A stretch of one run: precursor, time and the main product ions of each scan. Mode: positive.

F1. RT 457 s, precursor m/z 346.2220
80.9450 | 45; 82.9510 | 14; 90.9710 | 25; 102.0841 | 100; 103.1261 | 42; 123.0660 | 27
124.1411 | 22; 142.9630 | 23; 145.0141 | 17; 158.9570 | 15; 202.0800 | 15; 206.1210 | 17
223.9601 | 65; 230.9340 | 16; 246.1971 | 33; 247.1480 | 65; 287.0110 | 18; 289.0780 | 21

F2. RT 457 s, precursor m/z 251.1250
57.0880 | 13; 58.9790 | 100; 64.9221 | 5; 81.0100 | 13; 82.9501 | 5; 95.0470 | 7
98.9660 | 20; 102.1120 | 6; 105.0130 | 7; 116.9950 | 6; 120.1420 | 9; 121.0860 | 6
134.9731 | 26; 148.9460 | 27; 153.0850 | 7; 191.0960 | 22; 193.1040 | 5; 233.1900 | 15

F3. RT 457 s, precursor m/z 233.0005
55.0070 | 18; 56.9021 | 44; 62.9041 | 19; 81.0251 | 17; 82.9611 | 28; 90.9680 | 20
95.0950 | 18; 96.8761 | 100; 104.9840 | 85; 107.0371 | 17; 135.0450 | 21; 153.0631 | 32
159.0500 | 21; 173.0501 | 33; 175.1090 | 27; 187.1241 | 20; 191.0300 | 20; 215.0290 | 63

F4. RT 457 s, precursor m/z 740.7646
80.9200 | 17; 134.9290 | 12; 216.8810 | 100; 226.9010 | 43; 264.8890 | 13; 274.8250 | 20
285.0080 | 11; 294.8820 | 8; 314.9011 | 10; 332.8830 | 11; 342.9160 | 38; 352.8540 | 19
400.8401 | 28; 410.8481 | 24; 420.9250 | 15; 438.9380 | 11; 536.7791 | 9; 547.0310 | 12

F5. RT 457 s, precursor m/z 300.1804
56.9790 | 6; 57.9821 | 4; 81.0701 | 13; 85.0910 | 4; 86.0991 | 100; 102.1131 | 16
112.1151 | 7; 115.0820 | 6; 123.1291 | 48; 143.0560 | 16; 159.0201 | 9; 168.1071 | 5
176.0981 | 7; 193.1160 | 8; 202.1071 | 13; 216.0860 | 17; 245.0860 | 4; 250.1810 | 6

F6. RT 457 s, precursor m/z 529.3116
81.0130 | 15; 102.0910 | 100; 123.0230 | 29; 142.9721 | 18; 184.1151 | 25; 188.9801 | 9
202.0661 | 11; 222.8311 | 15; 228.2870 | 15; 246.2510 | 18; 283.9980 | 9; 312.9820 | 13
429.0600 | 24; 429.4250 | 21; 461.8040 | 12; 469.0251 | 10; 482.3271 | 12; 511.1280 | 14

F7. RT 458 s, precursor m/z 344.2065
80.9860 | 13; 83.0920 | 4; 86.0680 | 11; 89.0510 | 8; 93.0120 | 5; 108.0600 | 10
123.1560 | 22; 133.0930 | 6; 142.9400 | 4; 144.0181 | 27; 145.0530 | 4; 159.0520 | 4
162.9361 | 4; 163.9280 | 11; 203.0280 | 100; 216.0970 | 5; 225.9270 | 4; 327.1080 | 11

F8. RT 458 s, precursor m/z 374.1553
72.9740 | 6; 80.9010 | 6; 90.9820 | 12; 101.9980 | 10; 120.0421 | 9; 133.9660 | 7
148.0440 | 8; 163.9800 | 5; 175.9940 | 100; 177.0131 | 9; 193.9860 | 5; 200.1630 | 5
248.0970 | 6; 274.1260 | 9; 286.1951 | 6; 288.0550 | 8; 356.0440 | 7; 358.0300 | 6

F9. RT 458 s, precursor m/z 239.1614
44.9070 | 26; 56.9990 | 29; 58.9290 | 21; 70.9280 | 19; 80.9100 | 21; 86.1030 | 24
91.0620 | 73; 99.0130 | 47; 116.8920 | 38; 155.9800 | 36; 157.9480 | 31; 167.9471 | 24
169.0560 | 37; 180.0491 | 32; 211.8381 | 22; 213.9550 | 40; 221.9411 | 100; 223.0531 | 20

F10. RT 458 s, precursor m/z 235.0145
56.9650 | 100; 69.0520 | 6; 81.0041 | 9; 84.0781 | 4; 85.1060 | 4; 86.0780 | 14
95.0551 | 11; 98.9050 | 9; 101.0420 | 5; 109.0770 | 5; 119.1111 | 4; 123.1541 | 16
174.0050 | 4; 175.0620 | 6; 176.9991 | 6; 179.0820 | 92; 189.1510 | 6; 217.1201 | 10

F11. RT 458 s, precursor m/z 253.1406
56.9840 | 48; 80.9980 | 46; 83.0440 | 39; 90.9350 | 24; 94.9530 | 23; 97.0000 | 27
98.9650 | 57; 109.1140 | 24; 123.0240 | 47; 134.9720 | 96; 137.0731 | 23; 141.0680 | 51
179.1440 | 37; 184.8930 | 37; 197.0070 | 100; 212.9930 | 29; 225.0570 | 28; 234.9810 | 30

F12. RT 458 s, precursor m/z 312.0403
72.9990 | 6; 84.9390 | 5; 86.1200 | 6; 91.0390 | 16; 107.9930 | 10; 134.1120 | 8
176.0040 | 100; 189.9831 | 5; 217.9480 | 4; 220.8470 | 10; 221.1711 | 9; 222.0480 | 25
224.9350 | 4; 226.0330 | 10; 239.0330 | 14; 240.0580 | 29; 263.8650 | 11; 264.2450 | 15

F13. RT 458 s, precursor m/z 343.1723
72.9610 | 13; 82.9451 | 12; 84.0140 | 13; 90.9550 | 100; 102.1180 | 35; 105.0141 | 24
123.1510 | 71; 143.1210 | 52; 145.0441 | 30; 148.9180 | 25; 158.9980 | 28; 163.0460 | 20
202.0961 | 61; 215.1090 | 12; 216.0860 | 25; 217.0900 | 43; 220.0421 | 23; 246.0880 | 12

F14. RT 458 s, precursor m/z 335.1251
80.9341 | 100; 82.9430 | 43; 90.9891 | 25; 102.0801 | 8; 122.9581 | 7; 140.9190 | 19
148.9690 | 18; 161.0160 | 9; 198.9490 | 16; 202.0370 | 6; 202.9990 | 6; 208.9530 | 6
217.0130 | 15; 218.9281 | 8; 266.8900 | 10; 275.1030 | 7; 277.1681 | 7; 284.9880 | 10

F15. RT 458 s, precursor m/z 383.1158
80.9861 | 9; 82.9101 | 4; 123.0320 | 4; 126.0540 | 5; 135.0101 | 12; 189.0070 | 4
203.1100 | 100; 207.0060 | 3; 216.0591 | 5; 242.0201 | 20; 246.9960 | 6; 265.0210 | 4
266.9270 | 7; 315.0800 | 6; 322.7310 | 4; 324.9301 | 7; 343.1081 | 4; 383.1180 | 22

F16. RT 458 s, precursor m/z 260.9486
62.9551 | 2; 64.9110 | 3; 80.9400 | 100; 83.0421 | 14; 90.9570 | 3; 104.9980 | 3
120.0081 | 2; 123.0431 | 2; 134.9570 | 88; 143.0071 | 5; 144.9800 | 5; 149.1081 | 3
159.9601 | 4; 176.9660 | 4; 200.9111 | 3; 203.1780 | 11; 219.0600 | 7; 243.1510 | 5

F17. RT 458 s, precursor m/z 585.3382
81.0890 | 8; 102.0471 | 55; 123.1380 | 51; 175.9690 | 7; 184.0721 | 41; 202.1200 | 52
216.1180 | 98; 216.9800 | 8; 284.1350 | 59; 298.2710 | 10; 302.1430 | 9; 324.2160 | 14
371.2240 | 100; 385.2590 | 38; 397.2551 | 7; 402.0630 | 9; 467.4041 | 11; 485.3560 | 14

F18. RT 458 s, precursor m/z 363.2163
57.0301 | 4; 81.0000 | 3; 90.9591 | 100; 98.9680 | 3; 121.0201 | 6; 135.0280 | 3
143.0320 | 2; 149.0720 | 12; 158.8920 | 63; 226.9191 | 12; 269.1141 | 3; 309.1690 | 2
327.1400 | 4; 345.1311 | 3

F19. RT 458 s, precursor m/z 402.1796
80.9361 | 65; 82.8870 | 28; 90.9020 | 27; 99.0611 | 100; 99.9950 | 25; 123.0601 | 37
197.0490 | 33; 208.8430 | 26; 216.8600 | 37; 221.0291 | 30; 222.0881 | 31; 225.0291 | 49
226.0341 | 59; 239.0701 | 31; 240.0320 | 36; 255.1110 | 43; 296.1170 | 40; 300.0020 | 26

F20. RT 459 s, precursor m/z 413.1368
80.8960 | 94; 83.0140 | 87; 90.9880 | 78; 102.0100 | 16; 123.1481 | 13; 140.9070 | 18
142.9630 | 100; 148.9470 | 13; 158.8660 | 36; 208.9160 | 54; 216.9790 | 60; 218.9951 | 71
226.9671 | 22; 230.9260 | 16; 233.0741 | 22; 276.9410 | 16; 301.1421 | 25; 413.1400 | 97

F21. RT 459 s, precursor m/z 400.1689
80.9351 | 21; 82.9590 | 10; 123.0810 | 16; 135.0340 | 11; 143.1311 | 13; 162.0840 | 20
201.9340 | 11; 213.0860 | 12; 215.1060 | 12; 221.0860 | 100; 226.0240 | 27; 241.1050 | 9
247.1410 | 12; 250.0390 | 11; 258.9090 | 18; 269.1400 | 19; 340.1100 | 10; 352.2140 | 58

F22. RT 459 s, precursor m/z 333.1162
80.8911 | 100; 83.0011 | 4; 91.0011 | 17; 97.0731 | 5; 99.0530 | 6; 123.1120 | 12
129.0260 | 8; 134.9751 | 19; 143.0590 | 11; 144.9610 | 4; 148.9400 | 6; 159.0150 | 9
196.9480 | 11; 202.1281 | 10; 216.1720 | 16; 217.1400 | 11; 272.8920 | 7; 274.9140 | 7

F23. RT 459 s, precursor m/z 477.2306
90.9590 | 29; 123.0350 | 39; 149.0240 | 52; 167.0540 | 70; 220.9380 | 36; 221.2580 | 34
222.1541 | 58; 224.9250 | 92; 226.0650 | 88; 239.0480 | 93; 240.0200 | 99; 254.9690 | 29
272.9940 | 42; 295.1341 | 50; 296.0830 | 100; 298.9940 | 60; 300.0161 | 99; 370.1830 | 93

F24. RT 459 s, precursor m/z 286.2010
56.9440 | 31; 70.9271 | 10; 80.9970 | 50; 82.8990 | 13; 84.0771 | 11; 85.0451 | 100
86.0710 | 66; 90.9810 | 13; 97.0121 | 14; 99.0370 | 10; 112.0920 | 16; 123.0890 | 48
143.9590 | 10; 149.9570 | 24; 160.0170 | 20; 161.9800 | 14; 225.9861 | 27; 243.9180 | 31

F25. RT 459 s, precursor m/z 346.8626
81.0080 | 100; 82.9491 | 51; 90.9221 | 49; 102.0760 | 33; 103.0550 | 16; 105.0250 | 15
123.0880 | 10; 142.9920 | 18; 158.9191 | 10; 210.9110 | 14; 220.8080 | 15; 224.0100 | 25
230.9230 | 16; 246.1470 | 11; 247.1290 | 17; 278.9090 | 20; 286.7790 | 9; 288.9190 | 27

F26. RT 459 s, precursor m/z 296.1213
72.9091 | 21; 74.0490 | 8; 80.9990 | 13; 86.9760 | 9; 91.0051 | 59; 91.9650 | 25
120.0180 | 8; 159.9410 | 33; 210.1420 | 10; 216.2101 | 12; 221.0610 | 8; 225.0120 | 42
226.0090 | 100; 226.9550 | 20; 227.9011 | 14; 228.2130 | 8; 252.9581 | 38; 279.0560 | 7

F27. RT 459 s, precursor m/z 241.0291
55.0170 | 9; 56.9540 | 12; 69.0920 | 8; 70.9921 | 6; 80.9640 | 11; 82.9830 | 7
88.0321 | 6; 90.9340 | 26; 104.9570 | 100; 120.9611 | 10; 122.9581 | 6; 142.0130 | 9
158.9340 | 6; 181.1170 | 5; 195.0280 | 5; 196.9820 | 6; 198.8270 | 5; 222.9780 | 16

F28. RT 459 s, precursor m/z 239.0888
56.9601 | 33; 64.9570 | 13; 80.9080 | 18; 89.0170 | 60; 90.9850 | 100; 95.0910 | 23
97.0910 | 15; 104.9420 | 28; 109.0730 | 18; 111.0290 | 18; 121.0680 | 16; 123.0380 | 55
133.0460 | 20; 150.9770 | 13; 163.0180 | 12; 164.9890 | 18; 179.1260 | 22; 221.0480 | 95

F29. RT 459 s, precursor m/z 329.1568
80.9290 | 51; 82.9680 | 11; 99.0480 | 60; 105.0051 | 10; 123.0980 | 26; 135.0550 | 84
137.1000 | 13; 144.9160 | 10; 148.9740 | 12; 162.8520 | 20; 181.0750 | 11; 182.9590 | 17
197.1411 | 19; 203.0011 | 100; 240.0390 | 11; 255.0871 | 27; 269.1530 | 11; 270.9500 | 23

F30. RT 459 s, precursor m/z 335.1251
80.9810 | 54; 83.0070 | 26; 90.9730 | 19; 97.0090 | 19; 122.9871 | 25; 149.8920 | 20
154.8950 | 15; 159.8831 | 18; 161.9090 | 25; 168.9771 | 19; 182.0310 | 42; 200.1060 | 96
202.0880 | 28; 210.0370 | 100; 220.0860 | 23; 268.1680 | 14; 277.9211 | 21; 289.8291 | 15

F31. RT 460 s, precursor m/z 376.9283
64.9740 | 8; 80.9660 | 100; 83.0100 | 14; 90.9921 | 44; 104.9881 | 51; 123.1521 | 10
135.0240 | 38; 143.0690 | 9; 158.9691 | 20; 172.9920 | 21; 191.0540 | 16; 193.0350 | 10
196.9410 | 10; 202.9790 | 16; 240.8920 | 36; 249.0000 | 16; 250.8440 | 8; 280.9360 | 13

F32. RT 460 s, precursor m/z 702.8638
80.9710 | 8; 90.9861 | 15; 134.9551 | 10; 158.9391 | 22; 216.8750 | 11; 226.9651 | 100
270.8291 | 7; 294.8621 | 7; 312.9341 | 7; 314.7691 | 7; 332.8760 | 8; 362.8630 | 28
372.9221 | 20; 380.9500 | 9; 382.8451 | 7; 430.9960 | 20; 440.8620 | 13; 516.7060 | 8

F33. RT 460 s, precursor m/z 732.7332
135.0000 | 16; 216.9330 | 100; 219.0000 | 32; 226.9300 | 46; 232.8950 | 21; 264.8300 | 18
266.9750 | 22; 324.7700 | 22; 332.8990 | 16; 334.9170 | 23; 342.9861 | 28; 344.9000 | 37
353.1620 | 18; 392.9460 | 43; 402.7770 | 40; 410.9901 | 21; 412.9731 | 20; 476.9570 | 16

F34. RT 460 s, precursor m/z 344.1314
81.0230 | 11; 82.9330 | 4; 86.0980 | 11; 91.0490 | 4; 92.9730 | 5; 102.0570 | 4
108.0490 | 7; 123.1070 | 14; 132.9310 | 3; 144.0441 | 20; 149.9640 | 8; 163.9980 | 10
202.1181 | 3; 203.0871 | 100; 216.1610 | 5; 218.0261 | 4; 225.8930 | 8; 327.1071 | 6

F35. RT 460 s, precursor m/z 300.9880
81.0000 | 33; 82.9270 | 18; 86.0971 | 100; 96.9341 | 17; 102.0480 | 32; 104.9990 | 60
123.1190 | 64; 124.1080 | 39; 143.0760 | 32; 158.9550 | 20; 175.0421 | 19; 184.8370 | 21
202.1281 | 29; 216.1091 | 36; 217.0280 | 17; 232.9800 | 17; 241.9950 | 35; 242.9281 | 36

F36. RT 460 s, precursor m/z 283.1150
54.9081 | 11; 88.0701 | 41; 142.0531 | 100

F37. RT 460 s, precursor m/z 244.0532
54.9821 | 44; 56.9891 | 15; 69.0520 | 15; 72.9620 | 14; 81.0601 | 12; 83.1121 | 75
84.9570 | 50; 87.0731 | 48; 102.1111 | 43; 103.0990 | 23; 104.1030 | 37; 123.1130 | 18
144.0851 | 100; 159.9321 | 26; 164.0720 | 14; 170.0770 | 14; 176.0200 | 12; 226.0780 | 21

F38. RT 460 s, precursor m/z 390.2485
80.9991 | 11; 84.1150 | 18; 99.0490 | 14; 102.0790 | 100; 113.0100 | 9; 123.1090 | 36
184.0440 | 22; 189.1650 | 21; 202.0910 | 16; 210.0920 | 37; 226.0880 | 10; 246.0620 | 29
249.1240 | 17; 254.1220 | 9; 290.1761 | 42; 340.2100 | 20; 357.0880 | 14; 372.2430 | 10

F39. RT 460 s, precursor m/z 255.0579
57.0250 | 13; 68.9881 | 7; 80.9041 | 100; 83.0170 | 10; 85.0290 | 5; 95.1130 | 6
97.0371 | 6; 99.0890 | 7; 111.1110 | 7; 121.0301 | 6; 123.1420 | 11; 128.9070 | 10
134.9740 | 9; 138.8820 | 10; 141.9910 | 5; 158.9850 | 7; 197.0320 | 5; 237.1250 | 5

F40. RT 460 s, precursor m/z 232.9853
56.9490 | 22; 58.9221 | 25; 62.9250 | 18; 82.9491 | 33; 90.9940 | 17; 96.9190 | 93
104.9980 | 100; 121.0980 | 18; 133.0570 | 17; 153.0060 | 42; 159.1290 | 21; 161.1040 | 16
173.0630 | 25; 175.0100 | 35; 177.0520 | 37; 191.1240 | 17; 205.0370 | 24; 215.0990 | 44

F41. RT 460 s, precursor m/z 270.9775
56.9590 | 4; 80.9301 | 15; 82.9620 | 8; 90.9691 | 6; 105.0331 | 42; 117.0920 | 10
123.0460 | 7; 134.9690 | 100; 144.9991 | 7; 158.0980 | 4; 164.9241 | 4; 171.0310 | 3
197.1940 | 3; 202.1520 | 5; 202.9910 | 12; 221.0590 | 4; 242.9630 | 6; 253.0900 | 5

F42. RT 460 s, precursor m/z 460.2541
81.0461 | 6; 84.0721 | 5; 102.0610 | 18; 123.0561 | 38; 145.0540 | 6; 159.0341 | 17
176.0790 | 6; 206.1300 | 4; 216.1450 | 99; 221.1180 | 3; 225.0461 | 5; 225.9691 | 3
242.1131 | 3; 246.1391 | 79; 320.0170 | 11; 328.2970 | 3; 360.1110 | 40; 460.2480 | 100

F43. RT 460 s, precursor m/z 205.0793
54.9711 | 9; 86.0020 | 3; 87.9161 | 2; 100.1040 | 17; 119.0640 | 2; 133.1040 | 2
145.1311 | 2; 145.9691 | 4; 147.0961 | 6; 148.0770 | 2; 149.9470 | 4; 164.0170 | 38
165.0531 | 100; 166.0060 | 3; 167.9800 | 6; 189.0640 | 5

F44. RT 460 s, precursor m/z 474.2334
81.0110 | 7; 102.1150 | 8; 123.1071 | 27; 134.0420 | 4; 158.9670 | 11; 162.0580 | 3
176.0090 | 8; 202.0881 | 2; 202.9351 | 3; 210.1220 | 3; 216.1720 | 100; 216.8941 | 2
220.0291 | 6; 242.1160 | 6; 260.0660 | 64; 269.9720 | 5; 338.1810 | 2; 342.2670 | 4

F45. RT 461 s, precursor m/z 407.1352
80.9390 | 19; 82.9430 | 12; 91.0051 | 15; 105.0180 | 8; 135.0170 | 100; 145.0271 | 11
158.9660 | 10; 202.9720 | 38; 218.9770 | 7; 226.9990 | 9; 230.8591 | 8; 270.9561 | 29
281.0960 | 7; 289.0440 | 12; 292.7840 | 8; 339.0610 | 15; 347.0650 | 6; 349.0800 | 11

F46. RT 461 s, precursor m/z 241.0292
56.9570 | 15; 57.9660 | 16; 80.9750 | 15; 86.0660 | 75; 99.0790 | 15; 100.9911 | 30
114.0810 | 30; 123.1070 | 16; 126.1180 | 70; 143.0630 | 11; 157.8660 | 100; 159.1040 | 12
159.9960 | 41; 167.9760 | 61; 175.9200 | 44; 213.9980 | 23; 216.0230 | 93; 234.0000 | 12

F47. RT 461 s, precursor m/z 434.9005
80.9120 | 65; 90.9550 | 22; 98.9440 | 29; 102.1220 | 72; 105.0631 | 37; 135.0361 | 25
172.9541 | 24; 184.1090 | 21; 202.1171 | 100; 216.9270 | 19; 231.0540 | 21; 234.1600 | 26
240.9601 | 46; 284.1570 | 25; 284.7360 | 38; 298.8910 | 38; 334.8271 | 95; 384.6910 | 24

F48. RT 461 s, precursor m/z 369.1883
73.0900 | 7; 90.9791 | 12; 96.9310 | 9; 105.0530 | 19; 123.0270 | 7; 148.9861 | 91
167.0311 | 71; 172.9680 | 8; 175.0030 | 12; 191.0301 | 5; 232.9170 | 18; 240.9840 | 7
281.1121 | 22; 283.1240 | 5; 299.0651 | 100; 301.0731 | 16; 311.0820 | 10; 327.1520 | 29

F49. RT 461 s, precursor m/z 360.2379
62.0440 | 8; 72.9341 | 8; 81.0110 | 11; 84.0290 | 7; 88.0590 | 4; 99.0080 | 15
102.1060 | 100; 115.0920 | 5; 123.0891 | 35; 128.1320 | 4; 142.0040 | 8; 159.0220 | 35
163.0560 | 9; 164.0260 | 5; 176.0270 | 22; 184.0421 | 5; 216.1500 | 45; 260.0900 | 21

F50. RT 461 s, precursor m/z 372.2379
73.0810 | 14; 91.0750 | 12; 101.0461 | 13; 102.0680 | 19; 111.0640 | 12; 123.1080 | 38
129.0390 | 13; 143.0500 | 28; 148.0350 | 12; 158.1010 | 33; 159.0060 | 14; 176.0700 | 100
184.1021 | 13; 202.1281 | 20; 216.0650 | 45; 246.0940 | 13; 250.0891 | 13; 285.9190 | 24

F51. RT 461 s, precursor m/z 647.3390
80.8830 | 14; 102.0240 | 6; 123.0951 | 25; 135.0021 | 7; 158.9350 | 6; 176.0181 | 7
191.0330 | 6; 202.0510 | 5; 216.2170 | 100; 216.9760 | 13; 226.8851 | 5; 248.9621 | 5
298.2071 | 11; 385.7511 | 5; 387.0911 | 6; 433.2141 | 55; 611.6500 | 6; 629.2690 | 7

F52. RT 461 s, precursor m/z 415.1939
73.0120 | 8; 80.9550 | 19; 91.0720 | 37; 119.0820 | 100; 123.0240 | 9; 142.9790 | 19
158.8981 | 12; 161.0020 | 7; 208.9530 | 8; 210.9521 | 8; 218.8530 | 7; 220.9770 | 26
255.0820 | 8; 278.9560 | 13; 288.8300 | 9; 289.1830 | 8; 344.7160 | 7; 345.0800 | 10

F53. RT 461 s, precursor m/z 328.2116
57.9561 | 16; 81.1001 | 38; 84.0831 | 19; 99.0220 | 19; 102.1060 | 40; 123.0860 | 100
143.0710 | 62; 145.1071 | 36; 184.1840 | 14; 187.0400 | 15; 202.1720 | 83; 210.0870 | 14
216.1520 | 29; 221.1301 | 46; 225.0430 | 26; 228.1280 | 46; 239.1320 | 54; 243.0470 | 17

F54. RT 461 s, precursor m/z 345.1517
80.9510 | 100; 82.9721 | 77; 90.9960 | 71; 102.1011 | 28; 123.0420 | 26; 140.9400 | 18
158.9860 | 16; 162.9750 | 8; 188.9111 | 13; 197.0330 | 10; 203.0560 | 14; 204.0410 | 36
209.0591 | 10; 217.0311 | 21; 218.9191 | 22; 222.0880 | 90; 224.9760 | 10; 286.9181 | 19

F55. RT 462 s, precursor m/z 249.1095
56.9620 | 23; 58.9411 | 22; 64.8940 | 20; 80.9710 | 28; 83.0050 | 13; 106.0491 | 21
107.0090 | 25; 118.0180 | 42; 118.9310 | 17; 133.0900 | 17; 137.0730 | 17; 161.0741 | 67
172.9630 | 16; 191.0030 | 100; 193.1190 | 51; 203.2260 | 12; 220.9751 | 32; 231.0930 | 13

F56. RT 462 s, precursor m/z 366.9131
80.8730 | 74; 90.9560 | 43; 104.9631 | 100; 134.9660 | 44; 162.9841 | 27; 172.9680 | 16
191.0570 | 54; 203.0661 | 19; 226.0121 | 34; 230.9480 | 37; 240.9890 | 55; 244.0701 | 72
248.9520 | 66; 250.8880 | 18; 270.9330 | 22; 288.8151 | 17; 298.8840 | 21; 308.9670 | 22

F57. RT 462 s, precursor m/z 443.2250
81.0050 | 20; 82.9990 | 20; 90.9940 | 19; 123.0250 | 31; 133.0340 | 26; 149.0700 | 21
166.9861 | 25; 171.0860 | 22; 191.1210 | 48; 216.1351 | 17; 221.0800 | 67; 228.1710 | 14
239.0530 | 100; 249.0771 | 79; 284.9870 | 19; 298.8170 | 17; 306.7910 | 13; 374.9850 | 16

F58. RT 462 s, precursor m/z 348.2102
80.9540 | 10; 82.9140 | 11; 83.9890 | 12; 90.9431 | 15; 104.9491 | 8; 123.1140 | 7
144.8771 | 21; 147.0661 | 29; 149.1181 | 9; 174.9580 | 14; 184.1430 | 82; 185.1730 | 100
212.9851 | 16; 221.0811 | 7; 230.9890 | 15; 233.0350 | 11; 288.9120 | 11; 291.3080 | 8

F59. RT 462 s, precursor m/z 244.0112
54.9520 | 42; 56.9481 | 18; 62.0131 | 14; 72.9330 | 13; 80.9840 | 16; 85.0051 | 55
86.9770 | 40; 101.1240 | 15; 102.0490 | 88; 103.1040 | 28; 104.1420 | 30; 107.9820 | 13
123.1151 | 35; 144.0440 | 100; 159.8920 | 24; 164.0291 | 15; 202.1241 | 17; 226.0140 | 21

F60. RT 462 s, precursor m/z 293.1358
57.9980 | 15; 62.0080 | 15; 80.9850 | 47; 82.9620 | 12; 84.0590 | 12; 90.9451 | 12
101.0770 | 64; 102.0480 | 69; 105.0060 | 40; 123.1541 | 72; 143.0390 | 29; 145.0170 | 25
172.9800 | 12; 193.1461 | 47; 202.1051 | 100; 224.8461 | 21; 235.0361 | 18; 243.0370 | 24

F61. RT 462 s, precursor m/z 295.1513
57.0160 | 3; 64.9660 | 3; 73.0150 | 5; 81.0291 | 10; 84.1210 | 4; 85.0960 | 2
90.9361 | 100; 98.9761 | 3; 102.1251 | 10; 115.0260 | 2; 123.0851 | 12; 143.0960 | 7
144.9450 | 3; 158.8931 | 26; 202.1210 | 10; 216.1261 | 7; 225.0350 | 45; 227.0011 | 12

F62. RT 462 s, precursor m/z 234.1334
44.9120 | 15; 54.9131 | 18; 80.8771 | 20; 82.9471 | 15; 84.0880 | 27; 100.8701 | 9
107.9770 | 16; 111.0790 | 65; 118.9020 | 23; 123.1020 | 15; 132.1420 | 11; 136.9210 | 12
155.0661 | 61; 173.0180 | 100; 176.0060 | 36; 199.1411 | 11; 216.0630 | 16; 217.0490 | 84

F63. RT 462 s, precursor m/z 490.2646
80.9390 | 25; 83.0051 | 11; 90.9610 | 9; 99.1001 | 19; 102.0701 | 78; 123.1130 | 30
144.9730 | 9; 149.8360 | 12; 158.9020 | 9; 184.0721 | 15; 189.1030 | 10; 198.9190 | 8
217.0041 | 10; 226.9530 | 11; 245.9720 | 100; 256.9460 | 10; 349.1731 | 8; 390.1440 | 21

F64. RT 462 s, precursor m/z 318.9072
64.8980 | 9; 80.9321 | 91; 82.9240 | 22; 91.0411 | 9; 99.0210 | 18; 121.0230 | 7
135.0031 | 100; 138.9070 | 16; 142.8981 | 12; 144.8750 | 16; 183.0120 | 6; 191.0580 | 24
203.0840 | 100; 217.0060 | 6; 241.1360 | 6; 250.9890 | 10; 261.0050 | 8; 301.1511 | 6

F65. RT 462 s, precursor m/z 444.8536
72.9970 | 23; 80.9170 | 22; 91.0431 | 43; 105.0380 | 28; 134.9730 | 50; 149.0300 | 25
158.9960 | 24; 167.0350 | 14; 172.9460 | 24; 191.1090 | 25; 240.8681 | 37; 248.9991 | 18
308.8740 | 19; 324.9041 | 14; 330.8940 | 12; 341.0161 | 24; 358.9120 | 100; 386.8101 | 14

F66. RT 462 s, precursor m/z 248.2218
57.0021 | 16; 68.9240 | 4; 70.0801 | 7; 84.0561 | 4; 88.0881 | 14; 90.9911 | 4
100.9120 | 3; 106.0561 | 100; 120.1440 | 5; 145.9380 | 4; 147.0860 | 3; 148.9371 | 4
159.9531 | 10; 163.8860 | 4; 191.0630 | 4; 204.0320 | 13; 220.0161 | 3; 222.1180 | 11

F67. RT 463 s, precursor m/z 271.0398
80.9840 | 15; 82.9990 | 10; 90.9800 | 6; 97.1080 | 4; 102.0331 | 4; 105.0050 | 39
117.0331 | 10; 123.1190 | 8; 135.0031 | 100; 144.9601 | 8; 165.0271 | 4; 197.0721 | 4
202.0660 | 5; 202.9890 | 6; 213.0760 | 8; 220.9140 | 6; 242.9510 | 4; 253.1520 | 4

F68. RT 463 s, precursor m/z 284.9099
81.0080 | 100; 82.9731 | 2; 84.0530 | 3; 90.9230 | 31; 98.9611 | 4; 123.0540 | 5
135.0840 | 2; 149.0031 | 12; 158.9660 | 5; 202.1110 | 3; 217.0650 | 6; 227.0091 | 2
242.9990 | 3; 267.1290 | 2; 269.0680 | 3

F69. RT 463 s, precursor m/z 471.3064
80.9670 | 8; 83.0390 | 5; 102.1320 | 100; 123.0970 | 33; 128.1530 | 5; 164.9880 | 18
170.1060 | 4; 184.1230 | 8; 202.1581 | 6; 267.0390 | 6; 302.1700 | 7; 324.2310 | 9
331.2010 | 21; 345.2291 | 4; 371.2570 | 52; 403.1730 | 5; 413.1410 | 4; 424.2461 | 10

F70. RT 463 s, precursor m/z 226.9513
54.9621 | 52; 55.9580 | 25; 56.9930 | 13; 73.0401 | 11; 83.0360 | 23; 84.0890 | 38
84.9300 | 12; 86.9090 | 11; 88.0110 | 12; 91.0420 | 100; 92.0210 | 33; 95.0200 | 17
98.9741 | 15; 109.0770 | 13; 128.1440 | 10; 145.0261 | 15; 200.1530 | 9; 210.1320 | 18

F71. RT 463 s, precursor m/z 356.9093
80.9731 | 65; 82.8730 | 14; 90.9680 | 100; 104.9980 | 37; 123.0820 | 51; 143.0611 | 79
159.0491 | 40; 162.8870 | 12; 184.0090 | 14; 202.1630 | 34; 216.1630 | 71; 220.9610 | 88
230.9150 | 23; 241.0190 | 22; 250.1270 | 47; 286.9331 | 18; 288.9861 | 36; 298.7960 | 18

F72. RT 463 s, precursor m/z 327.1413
64.9300 | 19; 80.9700 | 41; 82.9821 | 17; 98.9741 | 84; 121.0180 | 14; 122.9960 | 14
137.0150 | 10; 146.9910 | 10; 174.9370 | 19; 188.8840 | 10; 191.0121 | 100; 233.0270 | 23
251.0640 | 12; 259.0301 | 9; 267.0110 | 9; 268.8080 | 9; 269.1300 | 10; 308.9910 | 9

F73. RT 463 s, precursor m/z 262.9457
57.0281 | 7; 64.9220 | 10; 82.9361 | 100; 91.0300 | 7; 104.9660 | 8; 123.0620 | 12
135.0020 | 73; 144.9951 | 19; 147.0050 | 13; 162.9430 | 13; 163.9910 | 12; 175.1541 | 6
189.0530 | 8; 203.0650 | 72; 205.0340 | 14; 221.0940 | 59; 235.1481 | 6; 245.0760 | 15

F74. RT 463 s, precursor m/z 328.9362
80.9871 | 51; 82.9110 | 15; 90.9891 | 9; 99.0411 | 57; 102.1150 | 7; 104.9540 | 9
123.0490 | 18; 134.9561 | 100; 142.9901 | 10; 145.0670 | 12; 162.8830 | 17; 197.0661 | 13
202.0780 | 10; 203.0871 | 76; 221.0500 | 9; 242.9720 | 12; 255.1261 | 12; 270.9691 | 33

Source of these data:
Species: Homo sapiens
Instrument: Orbitrap Eclipse
This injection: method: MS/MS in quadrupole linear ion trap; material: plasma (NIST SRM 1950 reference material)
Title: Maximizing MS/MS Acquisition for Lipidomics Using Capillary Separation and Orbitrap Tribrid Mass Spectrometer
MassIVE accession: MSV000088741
